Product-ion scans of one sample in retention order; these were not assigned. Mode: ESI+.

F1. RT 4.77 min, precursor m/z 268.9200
<x>103.053 109.106 136.068 140.054 167.065 185.063 185.074 216.943 255.104 259.929</x>
<abundance>3 6 3 100 68 4 11 5 5 4</abundance>

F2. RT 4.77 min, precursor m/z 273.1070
<x>113.043 114.039 140.054 141.058 142.067 166.054 167.066 168.069 185.078 186.066</x>
<abundance>2 3 72 12 2 2 100 9 7 2</abundance>

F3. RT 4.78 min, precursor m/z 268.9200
<x>109.041 140.054 144.084 167.066 185.079 195.066 255.097</x>
<abundance>3 89 2 100 23 2 2</abundance>

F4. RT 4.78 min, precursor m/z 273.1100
<x>140.055 141.057 167.065 168.069 185.076</x>
<abundance>73 9 100 15 17</abundance>

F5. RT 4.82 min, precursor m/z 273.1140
<x>140.053 141.055 167.066 168.071 185.077</x>
<abundance>65 10 100 7 21</abundance>

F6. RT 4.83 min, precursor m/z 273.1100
<x>113.046 140.055 141.056 147.918 167.066 168.071 185.077 203.132 260.126</x>
<abundance>2 93 4 3 100 9 19 4 4</abundance>

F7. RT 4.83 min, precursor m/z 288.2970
<x>70.066 88.080 106.090 159.120 191.111 204.115 217.124 233.157 249.195 250.188</x>
<abundance>29 21 15 9 11 16 22 32 100 16</abundance>

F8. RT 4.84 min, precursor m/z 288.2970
<x>70.071 141.073 158.060 175.079 200.922 203.110 219.142 233.160 249.196 250.178</x>
<abundance>19 15 9 23 7 33 34 53 100 10</abundance>

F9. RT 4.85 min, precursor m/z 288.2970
<x>70.064 88.078 137.054 191.112 203.114 217.136 217.165 218.169 233.163 249.194</x>
<abundance>11 14 26 7 16 17 26 10 57 100</abundance>

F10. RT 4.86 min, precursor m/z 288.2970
<x>173.103 175.083 191.106 203.116 217.130 217.168 219.139 233.159 249.192 250.197</x>
<abundance>8 8 7 21 25 7 9 100 86 14</abundance>

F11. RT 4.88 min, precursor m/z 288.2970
<x>105.072 106.092 179.102 191.116 203.112 219.144 233.160 234.161 249.192 250.198</x>
<abundance>4 4 3 5 20 15 61 10 100 10</abundance>

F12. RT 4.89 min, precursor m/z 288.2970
<x>175.084 191.111 192.118 203.115 217.130 217.165 219.144 233.161 249.191 250.195</x>
<abundance>7 16 6 27 17 5 16 60 100 11</abundance>

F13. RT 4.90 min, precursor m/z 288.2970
<x>88.081 106.094 162.128 175.086 191.108 203.113 217.133 219.140 233.160 249.192</x>
<abundance>5 5 7 11 6 25 6 14 47 100</abundance>

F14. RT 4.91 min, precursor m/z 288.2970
<x>88.078 106.080 149.056 164.926 203.110 213.863 217.132 233.160 249.196 288.296</x>
<abundance>14 40 11 11 50 15 20 75 100 14</abundance>

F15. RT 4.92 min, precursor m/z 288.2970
<x>95.090 175.084 175.120 185.149 189.110 203.111 204.119 233.164 249.193 270.284</x>
<abundance>10 11 7 7 6 11 6 74 100 9</abundance>

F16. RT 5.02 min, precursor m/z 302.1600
<x>70.068 91.057 92.063 105.040 157.104 165.073 166.079 181.105 209.880 259.097</x>
<abundance>6 100 12 12 5 9 22 4 7 5</abundance>

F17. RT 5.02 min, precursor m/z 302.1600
<x>88.076 91.058 92.063 105.037 165.073 166.078 166.089 167.088 209.886 286.195</x>
<abundance>3 100 14 4 11 18 9 4 11 4</abundance>

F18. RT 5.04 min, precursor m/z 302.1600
<x>77.044 88.079 88.087 91.058 92.063 105.037 116.069 144.079 166.082 209.879</x>
<abundance>9 13 11 100 6 7 14 13 9 18</abundance>

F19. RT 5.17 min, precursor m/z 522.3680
<x>86.101 104.110 104.119 125.006 126.012 136.067 184.080 184.117 272.123 340.837</x>
<abundance>23 35 8 25 5 6 100 9 8 14</abundance>

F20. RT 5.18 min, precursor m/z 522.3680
<x>56.043 86.102 95.092 104.114 125.003 139.053 166.071 183.117 184.079 505.373</x>
<abundance>6 46 9 76 33 6 20 12 100 8</abundance>

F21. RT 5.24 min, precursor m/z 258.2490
<x>56.969 72.049 85.106 100.079 120.928 140.917 212.241 230.254 240.240 241.245</x>
<abundance>18 31 23 8 8 25 42 100 33 9</abundance>

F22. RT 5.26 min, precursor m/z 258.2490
<x>120.087 136.075 163.113 182.101 198.933 201.923 212.244 230.253 231.265 240.240</x>
<abundance>10 6 7 6 8 6 41 100 13 37</abundance>

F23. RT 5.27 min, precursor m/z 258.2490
<x>71.088 72.047 73.055 85.104 86.064 90.060 212.245 213.249 230.251 240.226</x>
<abundance>13 100 8 15 8 7 48 5 62 10</abundance>

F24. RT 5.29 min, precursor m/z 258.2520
<x>71.087 72.048 73.050 158.916 180.928 212.245 213.242 230.252 230.269 240.239</x>
<abundance>29 95 14 22 27 50 13 100 21 82</abundance>

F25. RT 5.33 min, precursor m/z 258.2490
<x>58.073 71.092 72.048 138.953 180.924 198.940 212.243 230.253 231.260 240.241</x>
<abundance>14 30 100 13 12 14 26 88 40 32</abundance>

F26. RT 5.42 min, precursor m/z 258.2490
<x>62.057 72.048 73.026 85.107 86.066 115.059 212.244 230.252 232.248 240.240</x>
<abundance>12 100 12 7 10 8 33 56 19 45</abundance>

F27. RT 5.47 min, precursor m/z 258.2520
<x>71.089 72.038 72.048 85.105 107.088 212.247 230.256 231.253 232.266 240.243</x>
<abundance>15 28 36 19 18 93 100 12 12 41</abundance>

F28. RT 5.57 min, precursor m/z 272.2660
<x>85.105 86.064 87.048 91.057 170.114 200.781 212.244 213.246 230.254 231.261</x>
<abundance>3 8 13 3 6 3 35 5 100 5</abundance>

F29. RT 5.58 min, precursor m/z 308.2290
<x>110.069 192.868 209.879 210.881 210.906 211.878 227.894 228.894 245.899 250.901</x>
<abundance>4 6 100 17 4 6 31 8 10 5</abundance>

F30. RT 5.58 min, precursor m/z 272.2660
<x>86.061 87.047 110.072 212.244 213.252 221.246 226.140 230.256 231.257 254.256</x>
<abundance>5 13 3 23 4 3 3 100 17 7</abundance>

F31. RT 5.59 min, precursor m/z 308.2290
<x>192.240 192.882 207.885 209.880 210.884 211.884 227.893 245.906 246.916 250.911</x>
<abundance>4 7 7 100 16 6 32 4 4 4</abundance>

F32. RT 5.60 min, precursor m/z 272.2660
<x>71.091 85.104 86.063 87.048 145.109 212.242 213.253 228.084 230.255 231.258</x>
<abundance>7 7 12 8 3 42 5 3 100 13</abundance>

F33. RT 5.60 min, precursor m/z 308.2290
<x>112.110 209.880 210.881 211.876 221.994 227.891 228.900 245.913 250.906 269.920</x>
<abundance>2 100 28 5 3 22 5 2 8 3</abundance>

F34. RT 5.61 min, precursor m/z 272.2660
<x>85.095 86.065 87.047 142.082 198.938 212.244 213.247 230.254 231.255 254.254</x>
<abundance>9 3 9 6 2 32 5 100 11 8</abundance>

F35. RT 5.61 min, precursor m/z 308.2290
<x>208.884 209.879 210.877 210.890 211.880 227.888 228.891 245.903 250.900 268.918</x>
<abundance>6 100 5 13 8 24 6 10 5 7</abundance>

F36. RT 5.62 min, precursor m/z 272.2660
<x>71.087 85.105 86.065 87.049 212.244 230.255 231.257 231.286 232.261</x>
<abundance>4 3 9 13 40 100 9 5 3</abundance>

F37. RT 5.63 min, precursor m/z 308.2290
<x>79.056 107.050 192.875 198.932 209.880 210.886 227.893 228.895 245.902 250.903</x>
<abundance>3 3 4 3 100 14 38 5 4 11</abundance>

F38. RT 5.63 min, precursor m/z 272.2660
<x>53.946 71.089 86.067 87.046 212.243 230.255 231.246 231.259 254.251 255.253</x>
<abundance>3 7 4 12 32 100 10 3 8 4</abundance>

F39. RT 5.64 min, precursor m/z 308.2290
<x>202.069 207.880 209.880 210.881 211.877 227.889 228.900 245.908 250.901 286.924</x>
<abundance>4 7 100 13 4 38 6 3 7 3</abundance>

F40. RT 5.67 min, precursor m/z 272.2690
<x>86.067 87.050 131.921 141.075 148.913 149.941 212.238 230.255 231.253 254.246</x>
<abundance>5 10 5 7 15 5 25 100 6 9</abundance>

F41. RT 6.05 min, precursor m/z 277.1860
<x>95.088 132.908 133.915 149.904 150.920 159.124 167.924 179.109 235.181 236.181</x>
<abundance>26 32 50 36 100 55 52 60 41 30</abundance>

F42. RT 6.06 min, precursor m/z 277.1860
<x>132.903 133.917 149.915 151.926 163.081 167.923 179.112 201.056 217.157 235.177</x>
<abundance>24 32 12 30 12 15 100 24 20 50</abundance>

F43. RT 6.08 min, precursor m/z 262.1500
<x>131.073 150.920 186.099 187.106 203.143 205.076 205.107 206.095 246.118 247.128</x>
<abundance>5 4 18 14 9 6 7 5 100 42</abundance>

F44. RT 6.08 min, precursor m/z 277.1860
<x>131.090 132.908 133.022 133.913 150.920 173.103 179.111 201.050 235.177 236.180</x>
<abundance>24 32 22 61 36 19 100 18 76 20</abundance>

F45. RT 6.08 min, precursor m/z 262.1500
<x>145.066 145.093 186.096 187.106 203.134 232.098 233.098 246.118 247.128 262.147</x>
<abundance>11 17 15 20 32 11 10 100 50 25</abundance>

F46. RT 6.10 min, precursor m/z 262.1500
<x>131.092 160.117 163.052 186.093 187.107 203.138 233.121 246.121 247.126 262.150</x>
<abundance>8 9 10 12 26 35 10 100 28 25</abundance>

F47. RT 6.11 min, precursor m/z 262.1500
<x>160.079 186.097 203.134 205.082 232.106 244.145 246.118 247.118 247.131 262.151</x>
<abundance>9 8 17 7 8 15 100 6 20 50</abundance>

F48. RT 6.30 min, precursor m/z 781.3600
<x>191.085 207.107 262.063 578.207 648.142 650.859</x>
<abundance>33 35 100 36 40 36</abundance>

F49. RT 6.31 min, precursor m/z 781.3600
<x>135.079 184.081 184.974 244.045 245.053 262.050 371.162 382.167 635.281 781.358</x>
<abundance>3 11 3 4 3 11 3 3 3 100</abundance>

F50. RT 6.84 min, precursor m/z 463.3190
<x>71.088 83.031 91.056 92.064 111.047 133.114 160.125 186.088 310.328 337.174</x>
<abundance>29 82 65 30 100 100 42 31 38 37</abundance>

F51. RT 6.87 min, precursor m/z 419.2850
<x>91.059 92.058 121.018 142.066 184.952 193.091 202.967 256.022 293.142 419.285</x>
<abundance>100 11 4 5 20 3 4 5 5 72</abundance>

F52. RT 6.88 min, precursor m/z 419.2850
<x>91.058 92.054 121.016 142.069 179.090 184.956 202.966 293.145 380.058 419.287</x>
<abundance>100 7 5 3 4 15 4 5 5 42</abundance>

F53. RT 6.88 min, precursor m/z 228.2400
<x>96.958 100.080 102.093 113.964 116.109 118.115 130.128 145.910 152.071 228.237</x>
<abundance>24 18 20 6 11 5 17 6 5 100</abundance>

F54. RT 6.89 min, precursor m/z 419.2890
<x>91.058 92.063 121.014 171.059 184.952 256.026 293.146 333.178 380.067 419.291</x>
<abundance>100 3 3 3 11 3 5 3 3 37</abundance>

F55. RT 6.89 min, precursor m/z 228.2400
<x>72.047 95.090 100.082 102.086 102.099 107.042 116.108 116.116 130.129 228.238</x>
<abundance>60 20 54 10 35 12 18 16 12 100</abundance>

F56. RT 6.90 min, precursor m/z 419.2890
<x>91.058 96.089 142.068 184.955 256.029 277.021 333.174 419.290</x>
<abundance>100 3 3 13 3 2 5 32</abundance>

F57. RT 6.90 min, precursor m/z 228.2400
<x>100.077 102.046 102.094 103.104 115.857 116.114 129.070 144.146 149.097 182.063</x>
<abundance>42 100 30 84 55 95 42 36 41 37</abundance>

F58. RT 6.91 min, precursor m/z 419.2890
<x>91.058 92.061 121.015 142.064 184.952 186.951 419.287</x>
<abundance>100 8 7 3 12 2 52</abundance>

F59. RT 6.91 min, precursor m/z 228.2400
<x>80.055 87.077 92.063 100.078 102.091 105.072 116.109 116.122 130.127 228.240</x>
<abundance>12 12 22 17 10 9 7 7 34 100</abundance>

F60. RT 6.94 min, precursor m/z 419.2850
<x>83.015 91.059 121.015 184.956 256.024 293.144 298.991 333.177 380.060 419.288</x>
<abundance>2 39 2 7 3 9 4 5 5 100</abundance>

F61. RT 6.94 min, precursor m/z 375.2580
<x>121.032 149.029 195.933 207.892 239.121 249.119 250.132 289.146 290.268 331.241</x>
<abundance>55 27 35 31 29 67 53 100 31 28</abundance>

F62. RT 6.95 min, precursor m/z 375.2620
<x>98.038 111.048 171.092 204.071 223.937 250.117 289.144 296.901 359.194 375.258</x>
<abundance>4 4 4 4 10 8 4 6 4 100</abundance>

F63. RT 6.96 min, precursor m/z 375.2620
<x>91.063 97.045 98.038 159.045 175.931 249.098 249.115 288.216 330.321 375.258</x>
<abundance>3 3 5 9 11 6 8 4 3 100</abundance>

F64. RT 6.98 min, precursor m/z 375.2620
<x>79.060 95.053 111.047 149.025 149.103 159.056 249.120 269.861 356.863 375.260</x>
<abundance>5 3 7 4 5 5 14 3 3 100</abundance>

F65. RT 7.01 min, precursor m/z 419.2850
<x>80.064 91.049 91.057 93.071 142.064 195.060 256.024 293.145 333.302 419.286</x>
<abundance>3 3 7 2 12 5 2 7 2 100</abundance>

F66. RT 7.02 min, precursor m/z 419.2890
<x>88.023 91.059 155.067 156.163 171.060 256.129 293.151 294.153 333.164 419.291</x>
<abundance>4 11 14 13 6 3 4 4 3 100</abundance>

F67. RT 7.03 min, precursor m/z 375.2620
<x>127.042 131.093 214.048 215.060 246.106 248.107 249.115 289.156 311.010 375.261</x>
<abundance>2 2 15 7 2 4 9 5 2 100</abundance>

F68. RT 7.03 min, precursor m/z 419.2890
<x>91.061 155.076 199.103 223.153 232.097 256.029 293.146 333.191 374.299 419.288</x>
<abundance>11 8 5 6 5 6 13 4 7 100</abundance>

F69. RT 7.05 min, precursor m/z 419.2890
<x>91.060 142.064 149.065 155.069 199.102 234.189 270.163 293.137 339.962 419.285</x>
<abundance>8 8 6 4 14 10 4 15 4 100</abundance>

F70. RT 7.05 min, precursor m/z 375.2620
<x>127.049 149.021 157.061 214.044 214.059 215.050 241.074 244.140 249.116 375.260</x>
<abundance>6 4 6 4 4 11 4 5 10 100</abundance>

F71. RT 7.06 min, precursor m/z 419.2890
<x>105.075 171.069 277.012 293.144 333.185 336.868 359.891 374.314 375.316 419.288</x>
<abundance>23 8 6 6 6 14 6 6 15 100</abundance>

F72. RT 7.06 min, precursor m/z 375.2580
<x>98.037 98.992 111.045 127.037 133.107 157.184 215.051 258.888 289.150 375.258</x>
<abundance>7 7 10 11 12 10 12 7 7 100</abundance>

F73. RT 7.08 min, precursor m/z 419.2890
<x>112.989 127.043 136.064 140.148 142.060 171.068 184.074 199.092 402.990 419.290</x>
<abundance>9 6 6 5 5 6 10 5 6 100</abundance>

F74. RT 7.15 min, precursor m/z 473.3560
<x>133.106 208.015 267.067 293.992 305.167 307.163 348.831 385.244 399.810 473.359</x>
<abundance>2 2 2 6 3 2 2 2 10 100</abundance>

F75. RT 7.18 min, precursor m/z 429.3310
<x>82.079 94.076 128.057 146.083 151.984 167.167 205.074 261.140 324.338 362.206</x>
<abundance>62 40 62 43 48 59 71 100 48 45</abundance>

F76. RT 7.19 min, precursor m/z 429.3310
<x>98.990 112.049 120.980 197.136 215.105 256.038 261.140 347.817 366.836 429.326</x>
<abundance>5 21 5 5 5 6 11 6 8 100</abundance>

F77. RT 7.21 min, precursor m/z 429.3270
<x>77.040 212.930 330.817 331.179 348.820 372.257 390.472 429.332</x>
<abundance>4 4 4 4 4 3 5 100</abundance>

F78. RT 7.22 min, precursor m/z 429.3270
<x>122.107 128.063 138.989 185.098 203.100 261.134 286.877 330.819 384.848 429.330</x>
<abundance>3 4 5 3 7 9 3 12 3 100</abundance>

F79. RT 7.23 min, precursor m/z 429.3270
<x>147.127 159.123 196.119 240.228 261.140 330.822 348.062 355.071 385.235 429.332</x>
<abundance>4 7 4 15 3 10 4 9 4 100</abundance>

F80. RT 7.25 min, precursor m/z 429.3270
<x>97.058 139.043 149.144 161.104 167.064 186.092 241.055 320.317 347.838 429.331</x>
<abundance>5 7 6 6 5 8 9 5 10 100</abundance>

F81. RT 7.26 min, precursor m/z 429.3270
<x>79.061 95.091 121.106 135.118 138.986 180.172 194.903 241.237 410.362 429.327</x>
<abundance>5 5 5 4 5 7 10 7 5 100</abundance>

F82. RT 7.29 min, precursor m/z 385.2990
<x>91.063 152.039 159.124 173.138 180.177 185.136 203.141 280.839 291.832 385.300</x>
<abundance>12 7 6 90 6 7 19 7 6 100</abundance>

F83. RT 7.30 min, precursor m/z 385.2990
<x>128.068 128.078 129.076 131.097 143.088 149.095 173.138 287.861 317.070 385.294</x>
<abundance>7 7 6 16 10 9 11 6 6 100</abundance>

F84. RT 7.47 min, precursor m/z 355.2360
<x>119.056 119.090 121.068 135.042 135.087 137.104 175.083 177.131 191.112 192.116</x>
<abundance>24 34 29 25 17 41 70 100 95 26</abundance>

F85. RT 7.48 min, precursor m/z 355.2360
<x>91.061 119.090 121.069 137.101 147.048 147.090 149.099 175.081 177.131 191.114</x>
<abundance>28 37 25 42 21 23 23 87 100 70</abundance>

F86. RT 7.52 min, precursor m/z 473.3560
<x>95.092 147.125 163.160 183.133 211.053 300.222 313.224 336.295 427.282 473.355</x>
<abundance>12 4 3 3 3 11 4 3 3 100</abundance>

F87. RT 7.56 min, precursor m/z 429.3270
<x>120.978 135.119 197.108 199.125 287.297 345.130 347.811 365.049 366.834 429.330</x>
<abundance>3 3 3 3 3 2 2 2 3 100</abundance>

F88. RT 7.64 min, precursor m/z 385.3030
<x>88.081 97.061 98.984 127.064 149.036 152.914 185.075 243.127 289.852 385.298</x>
<abundance>9 5 17 7 9 6 6 6 7 100</abundance>

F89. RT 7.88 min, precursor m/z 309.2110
<x>192.878 194.866 198.923 198.944 199.939 209.880 210.879 227.894 239.290 296.189</x>
<abundance>10 8 8 4 4 100 20 31 7 5</abundance>

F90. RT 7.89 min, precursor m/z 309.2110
<x>165.076 194.876 209.880 210.883 210.898 212.877 227.895 228.891 245.909 250.909</x>
<abundance>10 14 100 12 8 6 41 11 14 7</abundance>

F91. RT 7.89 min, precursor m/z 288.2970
<x>70.068 70.986 83.093 88.079 91.051 91.058 162.004 227.258 270.284 272.151</x>
<abundance>19 6 17 39 28 100 7 7 11 6</abundance>

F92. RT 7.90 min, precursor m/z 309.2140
<x>132.049 181.112 195.038 209.881 210.881 211.874 227.889 251.908 268.913 286.932</x>
<abundance>5 6 10 100 43 7 57 7 7 8</abundance>

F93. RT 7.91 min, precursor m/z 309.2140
<x>92.030 168.134 193.115 209.862 209.880 210.900 211.757 227.892 228.039 229.885</x>
<abundance>10 7 7 19 100 11 12 43 11 8</abundance>

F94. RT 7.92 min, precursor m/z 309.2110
<x>205.962 209.881 210.871 210.881 210.892 227.893 245.899 250.905 251.906 268.917</x>
<abundance>13 100 17 11 13 41 13 13 5 7</abundance>

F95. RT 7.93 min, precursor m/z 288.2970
<x>88.077 91.056 91.066 92.058 106.088 210.233 219.912 243.188 270.286 288.300</x>
<abundance>16 100 19 9 19 5 20 13 5 15</abundance>

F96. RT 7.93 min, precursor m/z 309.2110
<x>157.106 186.140 198.931 209.880 210.871 227.894 229.878 245.907 253.853 286.982</x>
<abundance>7 11 8 100 14 30 23 6 6 9</abundance>

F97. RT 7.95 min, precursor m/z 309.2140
<x>105.070 187.020 203.063 208.874 209.880 210.889 211.890 227.892 229.900 245.900</x>
<abundance>8 5 4 6 100 12 5 38 5 7</abundance>

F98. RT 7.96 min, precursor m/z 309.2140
<x>121.097 132.098 209.879 210.888 227.890 245.908 250.902 268.918 286.958 293.132</x>
<abundance>7 8 100 37 22 16 15 14 9 8</abundance>

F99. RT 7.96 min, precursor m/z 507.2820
<x>121.071 239.150 275.123 319.236 359.190 384.371 390.078 424.811 426.031 507.284</x>
<abundance>1 2 1 2 4 1 2 1 2 100</abundance>

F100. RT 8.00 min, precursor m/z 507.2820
<x>133.116 199.124 233.139 261.115 359.190 425.152 425.796 446.745 478.277 507.289</x>
<abundance>2 3 3 4 2 2 3 2 2 100</abundance>

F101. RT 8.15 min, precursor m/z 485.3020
<x>91.058 92.062 104.066 105.074 133.106 134.109 147.085 149.101</x>
<abundance>66 4 4 16 100 11 4 3</abundance>

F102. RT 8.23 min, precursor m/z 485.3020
<x>91.058 92.061 104.066 105.074 133.106 134.109 147.085 149.100</x>
<abundance>64 3 4 13 100 8 3 3</abundance>

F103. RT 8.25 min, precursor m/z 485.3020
<x>91.058 92.062 104.066 105.074 133.106 134.109 147.086 149.100</x>
<abundance>61 3 6 12 100 8 2 4</abundance>

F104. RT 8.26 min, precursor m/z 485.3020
<x>91.058 92.062 104.066 105.073 133.106 134.110 147.087 149.102</x>
<abundance>54 3 5 12 100 8 5 3</abundance>

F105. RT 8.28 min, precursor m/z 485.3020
<x>91.058 92.063 104.065 105.073 133.106 134.109 147.085 149.099</x>
<abundance>58 5 5 16 100 6 4 4</abundance>

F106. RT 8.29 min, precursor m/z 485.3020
<x>91.058 92.061 104.066 105.074 133.105 134.109 147.082 149.100</x>
<abundance>66 3 4 13 100 10 3 5</abundance>

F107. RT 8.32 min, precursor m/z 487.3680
<x>79.055 85.070 91.057 92.061 105.075 129.097 133.105 134.110 250.789 487.374</x>
<abundance>3 2 10 10 7 1 23 5 2 100</abundance>

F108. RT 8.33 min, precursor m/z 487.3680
<x>91.058 92.061 92.071 104.067 105.072 133.104 134.110 149.098 151.073 487.372</x>
<abundance>11 6 2 1 2 25 7 2 1 100</abundance>

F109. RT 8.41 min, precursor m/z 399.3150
<x>79.061 81.072 88.025 117.079 237.007 281.058 284.299 299.858 338.181 399.313</x>
<abundance>4 4 6 4 4 4 4 10 8 100</abundance>

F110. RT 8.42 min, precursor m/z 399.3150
<x>91.062 93.074 107.092 125.009 131.091 158.876 164.054 199.054 201.096 399.321</x>
<abundance>3 4 4 9 6 4 4 25 5 100</abundance>

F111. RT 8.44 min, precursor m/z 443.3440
<x>105.073 131.091 143.086 155.090 157.106 181.114 216.118 221.234 347.818 443.346</x>
<abundance>4 4 7 7 6 6 14 4 5 100</abundance>

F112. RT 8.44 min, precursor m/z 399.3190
<x>72.056 95.088 109.101 146.066 226.917 249.101 270.293 274.773 298.172 399.318</x>
<abundance>7 9 10 5 5 5 4 6 8 100</abundance>

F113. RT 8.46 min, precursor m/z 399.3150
<x>95.091 97.109 107.086 125.004 142.082 180.173 184.076 184.145 185.105 399.318</x>
<abundance>9 6 8 4 4 4 32 4 4 100</abundance>

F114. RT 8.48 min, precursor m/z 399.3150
<x>82.072 91.053 105.074 187.157 270.287 295.891 303.213 319.313 330.100 399.319</x>
<abundance>4 4 4 4 4 4 4 13 4 100</abundance>

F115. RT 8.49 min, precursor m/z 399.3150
<x>84.055 97.071 105.068 151.075 174.073 207.144 264.279 268.133 296.307 399.316</x>
<abundance>3 4 3 3 3 3 4 3 6 100</abundance>

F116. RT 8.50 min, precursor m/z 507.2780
<x>91.058 93.075 105.073 129.077 286.801 339.943 353.066 359.194 451.175 507.278</x>
<abundance>4 4 4 5 5 10 9 6 14 100</abundance>

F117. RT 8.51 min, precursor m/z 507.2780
<x>91.062 123.125 149.032 149.103 191.086 359.193 373.299 376.132 479.228 507.281</x>
<abundance>3 5 4 3 5 6 10 3 5 100</abundance>

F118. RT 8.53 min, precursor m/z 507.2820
<x>91.059 199.093 226.265 246.852 274.180 350.294 359.193 402.787 421.805 507.282</x>
<abundance>9 8 6 22 5 6 11 7 8 100</abundance>
